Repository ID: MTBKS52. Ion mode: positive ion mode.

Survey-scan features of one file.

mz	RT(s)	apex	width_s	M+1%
168.068	176	2.3e1	3	-
137.977	176	5.1e0	4	-
112.968	177	1.2e1	5	-
111.020	178	2.6e1	5	-
156.971	178	1.1e1	7	-
143.961	178	1.1e1	3	-
116.074	178	8.1e0	6	-
112.017	179	1.4e1	2	-
126.963	179	6.1e0	6	-
757.190	181	2.4e1	3	-
100.511	181	1.0e1	9	-
114.975	181	7.1e0	3	-
110.020	182	9.1e0	8	-
700.155	183	3.1e1	3	-
145.934	183	1.7e1	5	-
117.932	183	5.1e0	4	-
584.204	183	1.4e1	3	-
758.214	184	1.8e1	5	-
158.002	184	1.3e1	8	-
295.159	186	1.0e1	3	-
111.020	186	2.9e1	4	-
318.166	186	1.3e1	5	-
102.016	186	7.1e0	3	-
157.082	187	1.6e1	3	-
143.961	187	1.2e1	8	-
320.183	188	1.2e1	3	-
159.961	189	6.6e0	3	-
114.975	189	1.0e1	3	-
117.937	190	7.1e0	3	-
261.148	191	1.8e1	3	-
192.065	191	1.8e1	3	-
158.009	192	1.3e1	5	-
116.075	192	7.1e0	5	-
115.971	192	1.5e1	7	-
154.994	193	1.5e1	6	-
102.092	193	7.1e0	5	-
353.085	193	5.1e1	5	-
295.168	194	3.4e1	3	-
599.158	194	2.2e1	3	-
100.507	194	8.1e0	7	-
237.130	194	5.1e1	3	-
290.175	194	9.1e0	2	-
112.016	195	1.8e1	6	-
158.001	195	1.5e1	8	-
114.975	195	1.0e1	4	-
111.985	196	1.5e1	7	-
117.961	196	4.3e0	4	-
295.128	198	2.1e1	3	-
137.969	200	6.1e0	5	-
604.175	201	2.1e1	4	-
112.018	201	1.2e1	4	-
139.977	201	1.0e1	3	-
234.132	201	8.4e0	3	-
916.247	202	1.9e1	3	-
190.052	202	1.8e1	4	-
130.011	203	6.1e0	4	-
111.524	203	5.1e0	4	-
599.159	203	3.6e1	4	-
186.962	203	3.3e1	9	-
102.093	204	9.1e0	8	-
259.119	204	1.7e1	9	-
110.022	204	9.3e0	6	-
341.144	205	2.1e1	4	-
139.989	205	1.0e1	4	-
569.119	205	6.1e0	3	-
339.114	206	1.9e1	5	-
145.927	206	8.1e0	4	-
117.937	207	5.1e0	5	-
115.967	207	1.1e1	6	-
184.993	208	7.1e0	4	-
447.257	208	1.0e1	4	-
112.970	209	8.7e0	9	-
583.167	209	4.8e1	2	-
130.005	210	1.2e1	3	-
154.994	210	1.3e1	5	-
186.958	211	3.3e1	11	-
259.107	211	2.9e1	2	-
757.211	211	6.1e0	4	-
117.955	213	7.1e0	5	-
116.071	213	6.1e0	4	-
233.990	213	2.4e1	3	-
115.965	214	1.7e1	2	-
437.187	214	3.7e1	4	-
100.511	215	1.0e1	4	-
585.161	216	3.7e1	5	-
635.065	216	3.1e1	4	-
1183.271	216	1.1e1	3	-
680.077	216	4.1e1	3	-
609.108	216	3.6e1	2	-
603.143	216	2.9e1	4	-
584.564	216	1.4e1	4	-
428.169	216	8.1e0	3	-
608.599	217	3.0e1	4	-
158.005	217	1.5e1	16	-
239.131	217	1.1e1	4	-
130.158	218	1.9e1	4	-
565.153	219	1.8e1	3	-
112.017	219	1.7e1	7	-
102.090	219	1.0e1	5	-
449.113	220	4.9e1	3	-
845.216	220	2.3e1	3	-
452.169	220	4.6e1	2	-
147.048	221	5.0e1	3	-
293.115	221	1.8e1	4	-
143.961	222	9.5e0	8	-
539.239	223	1.0e1	5	-
100.513	223	8.0e0	7	-
757.196	223	1.0e1	7	-
606.316	224	2.7e1	4	-
110.019	224	1.6e1	13	-
126.961	224	6.1e0	4	-
130.006	224	6.1e0	3	-
100.509	225	9.1e0	12	-
102.012	225	7.1e0	5	-
128.953	225	4.2e1	9	-
186.956	225	3.2e1	6	-
145.936	226	1.1e1	6	-
743.216	226	4.2e1	4	-
154.990	226	1.7e1	4	-
112.015	226	1.3e1	3	-
171.992	226	1.0e1	6	-
667.123	227	8.6e0	6	-
259.114	227	1.3e1	4	-
309.029	227	5.1e0	3	-
1741.459	228	3.0e1	3	133
614.177	228	2.9e1	4	-
1794.383	228	1.5e1	5	-
607.609	228	5.1e1	7	-
583.865	228	3.2e1	4	-
681.095	228	3.0e1	6	-
609.612	228	1.9e1	5	-
610.127	228	1.4e1	3	-
143.962	228	9.1e0	9	-
600.619	228	7.1e0	4	-
195.068	228	7.1e0	4	-
684.126	229	1.0e1	3	-
176.971	229	5.5e0	5	-
177.061	229	2.1e1	4	-
339.048	230	1.6e1	4	-
263.140	230	1.4e1	7	-
729.214	230	1.3e1	4	-
117.938	230	6.1e0	3	-
609.113	231	4.4e1	2	-
1163.321	231	3.9e1	3	-
924.650	231	1.9e1	3	-
675.089	231	1.8e1	4	-
1247.220	231	6.1e0	5	-
579.140	231	4.8e1	7	-
636.079	231	1.9e1	3	-
139.987	231	6.1e0	5	-
154.968	232	6.1e0	5	-
660.069	232	6.1e0	4	-
587.148	233	3.4e1	5	-
619.081	233	4.1e1	4	-
593.128	233	2.9e1	4	-
331.558	233	1.0e1	3	-
112.020	234	1.2e1	3	-
1197.288	234	8.4e0	5	-
667.099	235	5.1e1	4	-
1244.270	235	8.8e0	3	-
544.028	235	1.2e1	3	-
545.036	236	3.4e1	4	-
668.088	236	2.6e1	4	-
970.142	236	6.1e0	3	-
112.015	237	2.4e1	9	-
115.965	237	1.3e1	6	-
156.965	237	7.9e0	10	-
186.958	237	3.2e1	7	-
447.239	237	7.1e0	2	-
640.281	238	3.6e1	3	-
177.055	238	1.9e1	4	-
111.988	238	1.4e1	7	-
128.955	239	3.9e1	12	-
186.961	239	2.8e1	7	-
110.021	239	1.3e1	7	-
263.138	239	1.3e1	3	-
182.991	239	9.5e0	6	-
114.964	240	6.1e0	5	-
102.089	240	9.1e0	6	-
442.129	241	4.9e1	3	-
141.962	241	4.9e1	12	-
632.304	241	1.2e1	3	-
357.118	242	3.2e1	2	-
127.075	242	2.5e1	2	-
158.005	242	1.6e1	4	-
171.999	242	1.1e1	5	-
112.960	242	7.1e0	4	-
403.253	242	1.7e1	3	-
436.196	243	7.1e0	4	-
330.552	243	3.0e1	4	-
184.990	243	9.4e0	5	-
587.134	244	3.6e1	3	-
479.025	245	4.5e1	3	-
304.164	245	2.6e1	4	-
451.017	246	2.2e1	3	-
322.182	246	3.4e1	3	-
610.266	246	1.3e1	3	-
145.933	247	1.1e1	5	-
141.958	247	3.7e1	4	-
603.108	248	3.4e1	4	24
619.583	248	9.1e0	4	-
587.141	249	5.0e1	4	-
776.138	249	1.2e1	4	-
664.082	249	5.2e1	6	-
594.120	249	2.5e1	4	-
665.088	250	4.9e1	4	33
592.611	250	4.6e1	5	-
330.551	250	3.9e1	4	-
1186.230	250	2.5e1	4	-
1750.395	250	1.6e1	4	-
660.109	250	1.7e1	4	-
159.103	252	2.0e1	8	-
484.240	252	2.1e1	3	-
610.274	253	1.0e1	5	-
177.060	253	3.6e1	3	-
612.172	253	1.7e1	3	-
100.507	253	6.1e0	3	-
159.963	254	7.6e0	5	-
169.978	254	1.1e1	8	-
158.002	254	1.1e1	7	-
168.070	255	2.0e1	3	-
112.020	255	1.6e1	2	-
340.081	255	1.1e1	5	-
112.958	255	5.1e0	3	-
757.214	257	2.0e1	3	-
653.079	257	1.5e1	5	-
1229.281	257	6.1e0	3	-
1245.272	257	4.4e1	5	-
1839.378	257	2.0e1	3	-
945.159	257	1.8e1	3	-
112.014	258	1.2e1	4	-
171.994	259	1.3e1	6	-
143.108	259	5.1e0	3	-
817.228	260	2.0e1	3	-
151.041	260	8.1e0	4	-
186.958	261	3.8e1	5	-
611.175	261	3.5e1	5	-
612.166	261	1.2e1	4	-
130.971	261	4.5e1	8	-
177.056	261	1.0e1	5	-
105.036	263	3.6e1	3	-
799.157	263	1.6e1	4	-
812.119	263	2.1e1	4	-
100.511	263	8.1e0	11	-
581.149	264	9.1e0	3	-
663.136	264	2.9e1	3	-
464.127	264	2.9e1	4	-
484.239	265	3.5e1	5	-
841.135	265	3.2e1	4	-
1412.388	265	3.1e1	4	-
801.214	265	2.1e1	5	-
1305.269	265	2.0e1	2	-
720.105	265	1.5e1	2	-
421.051	265	1.3e1	4	-
630.217	266	1.4e1	4	-
155.034	266	1.6e1	4	-
468.249	268	1.2e1	2	-
169.982	268	1.2e1	5	-
580.180	268	3.6e1	4	-
736.739	268	3.4e1	4	-
112.016	268	2.2e1	7	-
566.151	268	1.5e1	2	-
130.008	268	8.4e0	3	-
498.225	268	7.1e0	4	-
737.427	269	4.3e1	4	-
112.952	269	6.1e0	4	-
158.005	269	1.7e1	17	-
139.993	269	1.1e1	4	-
154.994	270	1.6e1	5	-
114.972	270	1.0e1	6	-
843.198	270	1.2e1	3	42
681.148	270	9.1e0	4	-
777.092	271	4.8e1	3	-
611.165	271	3.0e1	7	-
580.176	271	2.9e1	2	-
699.152	271	2.8e1	3	-
581.172	271	1.3e1	3	-
145.939	271	1.2e1	4	-
331.078	272	2.6e1	4	-
201.127	272	1.9e1	4	-
507.126	272	1.4e1	3	-
102.092	273	1.0e1	5	-
186.962	273	4.1e1	9	-
609.187	274	3.3e1	5	-
100.509	274	1.2e1	20	-
112.958	274	1.1e1	5	-
130.009	274	8.4e0	3	-
593.145	275	2.9e1	10	-
611.178	276	3.1e1	5	-
143.117	276	1.2e1	6	-
111.518	277	6.3e0	4	-
481.235	277	2.9e1	5	49
437.988	278	2.6e1	3	-
193.089	278	2.0e1	4	-
668.154	278	1.2e1	3	-
554.217	279	2.4e1	4	-
684.168	279	1.0e1	4	-
552.229	279	9.1e0	3	-
610.182	279	2.0e1	3	-
110.020	280	1.7e1	12	-
596.164	280	4.4e1	3	-
332.022	280	2.7e1	4	-
789.214	280	1.9e1	4	-
289.988	281	4.1e1	4	-
148.052	281	2.8e1	3	-
209.084	281	1.1e1	3	-
578.158	282	3.3e1	3	-
621.097	283	1.0e1	4	-
374.152	283	9.1e0	5	-
596.180	284	3.5e1	6	-
110.017	284	1.3e1	6	-
316.059	284	1.2e1	4	-
130.005	284	7.1e0	6	-
115.967	284	1.4e1	8	-
699.069	286	2.5e1	3	-
185.989	286	7.1e0	7	-
114.972	287	1.0e1	4	-
111.986	287	1.6e1	4	-
169.982	288	1.8e1	2	-
186.957	288	3.3e1	5	-
112.019	288	2.1e1	17	-
115.964	288	1.1e1	3	-
607.153	288	8.2e0	3	-
207.071	289	3.2e1	4	-
503.171	289	1.4e1	5	-
933.283	289	1.4e1	3	-
373.143	289	1.3e1	2	-
818.235	289	7.7e0	3	-
145.936	290	1.3e1	5	-
843.184	290	9.1e0	6	-
833.221	290	1.9e1	5	-
110.022	290	1.5e1	5	-
341.147	290	9.5e0	3	-
854.143	291	4.2e1	3	-
1624.356	291	2.9e1	5	-
184.983	291	1.0e1	5	-
1572.424	291	3.9e1	2	-
812.670	291	2.1e1	3	-
380.227	291	1.1e1	3	-
1256.216	291	1.0e1	3	-
1571.441	292	5.0e1	2	-
795.141	292	4.5e1	5	-
797.668	292	4.9e1	5	-
1564.342	292	4.9e1	4	79
648.088	292	4.2e1	4	-
479.118	292	1.5e1	6	-
414.574	292	1.0e1	3	-
782.155	292	6.1e0	5	-
773.938	293	4.1e1	3	-
413.066	293	3.9e1	4	-
624.285	293	2.8e1	7	-
413.576	293	2.2e1	4	-
770.194	293	3.8e1	4	-
626.175	293	1.4e1	5	-
348.090	294	1.7e1	3	-
415.064	294	1.1e1	5	-
169.979	294	1.4e1	5	-
184.991	294	1.0e1	5	-
128.951	295	3.9e1	5	-
182.985	295	2.2e1	5	-
145.956	295	9.1e0	5	-
145.927	296	1.0e1	5	-
111.521	296	7.1e0	6	-
112.020	296	1.6e1	4	-
505.029	296	7.1e0	5	-
207.070	297	4.9e1	4	-
102.017	297	5.1e0	6	-
579.174	297	4.2e1	2	-
393.208	297	1.1e1	5	-
331.155	298	2.9e1	4	-
674.253	298	9.1e0	6	-
373.121	298	1.3e1	5	-
169.974	299	1.2e1	3	-
143.960	299	1.1e1	6	-
110.019	300	1.6e1	11	-
946.291	300	1.2e1	3	-
141.962	301	5.2e1	31	-
111.984	301	1.5e1	3	-
102.094	301	8.1e0	4	-
701.167	302	2.0e1	5	-
493.132	303	2.2e1	5	-
169.980	304	1.3e1	6	-
139.990	304	1.0e1	3	-
156.967	304	1.0e1	4	-
527.163	305	1.3e1	3	-
509.131	305	4.2e1	4	-
478.117	306	2.4e1	3	-
795.118	306	1.8e1	3	-
145.052	306	1.2e1	3	-
163.063	307	1.7e1	5	-
127.044	307	1.4e1	3	-
757.218	307	6.5e0	5	-
569.184	307	3.6e1	4	-
596.177	308	2.1e1	5	-
378.250	308	1.1e1	3	-
112.014	309	2.1e1	5	-
141.964	309	5.1e1	9	-
110.016	309	1.1e1	5	-
112.018	311	3.2e1	13	-
111.983	311	1.8e1	7	-
